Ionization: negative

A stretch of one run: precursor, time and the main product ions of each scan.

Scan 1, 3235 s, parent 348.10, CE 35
305.09 | 8;
303.98 | 99;
290.87 | 37;
278.93 | 3;
207.99 | 6;
206.94 | 100

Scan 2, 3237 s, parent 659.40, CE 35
600.35 | 33;
599.25 | 100;
589.92 | 2

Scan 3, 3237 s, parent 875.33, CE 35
828.73 | 86;
727.83 | 100;
709.98 | 23;
668.19 | 10;
625.72 | 4

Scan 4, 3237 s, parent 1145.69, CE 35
1126.75 | 10;
1115.41 | 8;
1099.19 | 40;
1098.54 | 5;
1097.89 | 17;
1081.51 | 12;
1053.12 | 5;
1041.26 | 100;
911.95 | 9;
857.28 | 5

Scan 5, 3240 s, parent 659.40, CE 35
600.27 | 32;
599.34 | 100

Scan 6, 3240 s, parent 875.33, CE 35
828.85 | 88;
827.60 | 3;
727.84 | 100;
727.17 | 10;
710.00 | 28;
668.16 | 10;
625.70 | 7

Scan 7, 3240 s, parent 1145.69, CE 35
1098.99 | 24;
1097.48 | 10;
1081.13 | 11;
1041.33 | 100;
1001.36 | 3;
991.68 | 4;
972.18 | 4;
955.13 | 5;
857.51 | 5;
668.49 | 5

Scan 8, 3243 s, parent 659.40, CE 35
613.10 | 3;
600.45 | 34;
599.32 | 100

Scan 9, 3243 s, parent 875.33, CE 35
828.91 | 65;
828.30 | 16;
727.83 | 100;
710.05 | 23;
668.07 | 10;
625.86 | 4

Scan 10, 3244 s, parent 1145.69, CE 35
1134.51 | 12;
1127.78 | 6;
1099.68 | 11;
1098.96 | 10;
1081.45 | 37;
1077.49 | 6;
1041.27 | 100;
1008.24 | 5;
857.33 | 6;
828.59 | 4

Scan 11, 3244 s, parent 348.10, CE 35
305.04 | 6;
303.99 | 100;
290.91 | 34;
278.91 | 3;
208.05 | 3;
206.97 | 93

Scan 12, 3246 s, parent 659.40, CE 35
600.40 | 29;
599.32 | 100;
589.75 | 2

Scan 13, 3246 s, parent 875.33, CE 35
828.69 | 92;
728.46 | 3;
727.81 | 100;
710.09 | 25;
668.05 | 10;
625.78 | 6

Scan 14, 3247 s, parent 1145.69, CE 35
1107.35 | 10;
1099.09 | 68;
1098.07 | 19;
1089.21 | 6;
1081.46 | 42;
1041.36 | 100;
922.88 | 11;
871.17 | 8;
764.53 | 6;
631.30 | 10

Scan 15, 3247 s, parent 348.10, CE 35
305.03 | 6;
304.00 | 100;
290.83 | 34;
278.93 | 5;
208.02 | 5;
206.95 | 97

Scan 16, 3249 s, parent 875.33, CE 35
828.76 | 90;
827.51 | 2;
727.76 | 100;
710.05 | 25;
668.16 | 12;
625.83 | 3

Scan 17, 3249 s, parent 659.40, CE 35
600.27 | 36;
599.29 | 100

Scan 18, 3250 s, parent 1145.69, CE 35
1128.36 | 9;
1107.20 | 10;
1099.02 | 44;
1081.47 | 41;
1075.16 | 8;
1066.77 | 10;
1050.88 | 11;
1041.21 | 100;
857.43 | 9;
621.16 | 9

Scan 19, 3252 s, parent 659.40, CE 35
613.14 | 2;
600.25 | 33;
599.30 | 100;
590.77 | 2;
589.86 | 2

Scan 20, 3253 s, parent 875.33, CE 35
828.70 | 94;
727.79 | 100;
710.01 | 26;
668.14 | 9;
625.73 | 4

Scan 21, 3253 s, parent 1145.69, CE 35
1123.93 | 7;
1121.09 | 10;
1099.07 | 23;
1098.46 | 25;
1081.29 | 25;
1057.72 | 6;
1041.13 | 100;
983.16 | 9;
981.38 | 6;
852.61 | 7

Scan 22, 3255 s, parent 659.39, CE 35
613.22 | 2;
600.33 | 33;
599.36 | 100;
589.94 | 3

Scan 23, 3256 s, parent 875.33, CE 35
828.80 | 67;
828.13 | 13;
728.81 | 3;
727.80 | 100;
710.06 | 20;
668.08 | 8;
625.79 | 4

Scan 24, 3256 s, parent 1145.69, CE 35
1125.49 | 5;
1099.95 | 6;
1099.01 | 35;
1097.81 | 13;
1081.44 | 17;
1059.56 | 5;
1041.16 | 100;
998.45 | 4;
970.33 | 7;
832.91 | 6

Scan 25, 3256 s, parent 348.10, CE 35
305.07 | 7;
303.97 | 100;
290.91 | 39;
278.78 | 4;
208.03 | 6;
206.93 | 100

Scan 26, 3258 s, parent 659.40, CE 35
600.35 | 33;
599.31 | 100;
592.04 | 2;
590.71 | 2;
589.88 | 3

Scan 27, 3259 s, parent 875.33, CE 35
828.72 | 99;
827.47 | 3;
810.69 | 2;
727.87 | 100;
727.20 | 8;
710.02 | 26;
668.13 | 13;
625.70 | 5

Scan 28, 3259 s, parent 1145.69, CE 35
1126.05 | 9;
1104.95 | 6;
1098.91 | 63;
1081.36 | 34;
1077.21 | 5;
1074.40 | 3;
1041.30 | 100;
908.57 | 3;
857.17 | 6;
590.15 | 4

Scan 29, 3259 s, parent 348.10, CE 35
305.07 | 11;
304.01 | 100;
291.94 | 3;
290.87 | 38;
278.91 | 3;
208.11 | 6;
206.99 | 95

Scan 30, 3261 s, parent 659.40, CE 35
613.12 | 3;
600.39 | 36;
599.31 | 100

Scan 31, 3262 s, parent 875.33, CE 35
828.68 | 92;
727.78 | 100;
710.00 | 19;
668.01 | 10;
625.60 | 4

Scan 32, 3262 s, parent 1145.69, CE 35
1127.97 | 9;
1123.60 | 14;
1103.27 | 11;
1100.49 | 12;
1098.95 | 45;
1097.19 | 7;
1085.12 | 15;
1081.40 | 25;
1041.29 | 100;
1032.06 | 6

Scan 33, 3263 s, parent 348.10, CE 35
305.07 | 7;
304.05 | 100;
290.89 | 35;
278.94 | 3;
208.05 | 4;
206.97 | 94

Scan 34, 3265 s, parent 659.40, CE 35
613.74 | 2;
600.44 | 35;
599.37 | 100;
590.00 | 2

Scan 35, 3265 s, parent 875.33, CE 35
828.67 | 77;
727.80 | 100;
709.99 | 22;
668.04 | 8;
625.78 | 5

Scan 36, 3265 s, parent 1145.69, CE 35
1100.06 | 8;
1099.08 | 32;
1097.54 | 8;
1096.59 | 4;
1083.16 | 5;
1081.54 | 9;
1075.30 | 5;
1041.24 | 100;
1026.08 | 9;
770.58 | 5

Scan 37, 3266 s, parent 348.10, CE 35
305.04 | 7;
303.98 | 100;
302.90 | 2;
290.95 | 37;
278.93 | 3;
208.08 | 5;
206.98 | 95

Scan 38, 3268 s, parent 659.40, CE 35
613.10 | 3;
600.28 | 38;
599.33 | 100

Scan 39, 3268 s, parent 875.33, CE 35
828.68 | 87;
727.81 | 100;
710.01 | 22;
667.98 | 10;
625.92 | 4

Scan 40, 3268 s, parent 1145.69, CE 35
1124.73 | 11;
1120.48 | 10;
1099.15 | 61;
1098.44 | 20;
1097.34 | 16;
1081.38 | 66;
1041.15 | 100;
995.26 | 11;
939.20 | 16;
857.40 | 12

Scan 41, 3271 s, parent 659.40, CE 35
600.31 | 33;
599.24 | 100;
589.75 | 2

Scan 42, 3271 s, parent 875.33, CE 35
843.72 | 2;
828.63 | 87;
727.85 | 100;
709.97 | 19;
668.15 | 10;
625.81 | 6

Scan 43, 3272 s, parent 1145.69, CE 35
1119.07 | 4;
1099.06 | 56;
1098.30 | 6;
1081.76 | 5;
1081.11 | 10;
1041.13 | 100;
1040.23 | 5;
1015.42 | 8;
871.20 | 7;
857.29 | 10

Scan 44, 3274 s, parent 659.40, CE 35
600.28 | 30;
599.26 | 100

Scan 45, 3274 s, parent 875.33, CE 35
828.65 | 82;
727.84 | 100;
709.97 | 23;
668.13 | 10;
625.81 | 4

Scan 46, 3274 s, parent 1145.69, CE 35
1127.96 | 5;
1099.03 | 51;
1098.43 | 6;
1097.57 | 10;
1081.60 | 24;
1073.04 | 4;
1041.31 | 100;
921.44 | 5;
857.10 | 4;
460.81 | 5

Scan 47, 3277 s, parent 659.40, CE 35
600.39 | 34;
599.27 | 100;
589.93 | 2

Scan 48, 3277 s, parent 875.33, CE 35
828.69 | 69;
727.80 | 100;
710.09 | 21;
668.12 | 10;
625.81 | 4

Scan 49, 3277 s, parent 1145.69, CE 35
1111.52 | 3;
1098.91 | 17;
1098.13 | 7;
1081.28 | 20;
1074.97 | 5;
1061.53 | 4;
1041.22 | 100;
1008.17 | 5;
1003.15 | 4;
995.89 | 7

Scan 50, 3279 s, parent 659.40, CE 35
613.28 | 3;
600.28 | 32;
599.28 | 100

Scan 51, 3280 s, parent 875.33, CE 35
828.68 | 86;
727.82 | 100;
709.99 | 24;
668.18 | 9;
625.89 | 4

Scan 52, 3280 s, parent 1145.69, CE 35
1125.16 | 13;
1099.73 | 20;
1098.84 | 82;
1081.39 | 26;
1077.28 | 13;
1041.85 | 10;
1041.15 | 100;
1009.41 | 8;
950.43 | 8;
718.14 | 8

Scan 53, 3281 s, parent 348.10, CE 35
304.95 | 8;
304.02 | 100;
290.87 | 37;
278.87 | 3;
208.13 | 5;
206.93 | 90

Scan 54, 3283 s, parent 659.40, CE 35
600.34 | 30;
599.35 | 100;
592.06 | 2;
590.04 | 3

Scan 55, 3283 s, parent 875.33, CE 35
828.73 | 86;
827.21 | 2;
728.51 | 3;
727.76 | 100;
710.08 | 22;
668.03 | 11;
625.83 | 5

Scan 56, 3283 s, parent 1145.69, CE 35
1122.22 | 10;
1098.89 | 71;
1097.43 | 8;
1081.40 | 13;
1080.38 | 12;
1066.99 | 5;
1041.28 | 100;
1007.32 | 11;
857.03 | 7;
709.99 | 5

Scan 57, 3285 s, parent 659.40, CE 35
613.09 | 2;
600.44 | 36;
599.35 | 100;
591.86 | 3

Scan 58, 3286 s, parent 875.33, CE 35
828.86 | 79;
828.25 | 16;
727.81 | 100;
710.08 | 24;
668.08 | 9;
625.77 | 5

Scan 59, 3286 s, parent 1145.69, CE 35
1124.83 | 14;
1112.33 | 5;
1099.06 | 72;
1097.97 | 7;
1097.17 | 16;
1081.21 | 16;
1041.24 | 100;
996.93 | 6;
857.43 | 9;
813.55 | 4

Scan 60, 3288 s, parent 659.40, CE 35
600.29 | 35;
599.29 | 100;
591.94 | 2
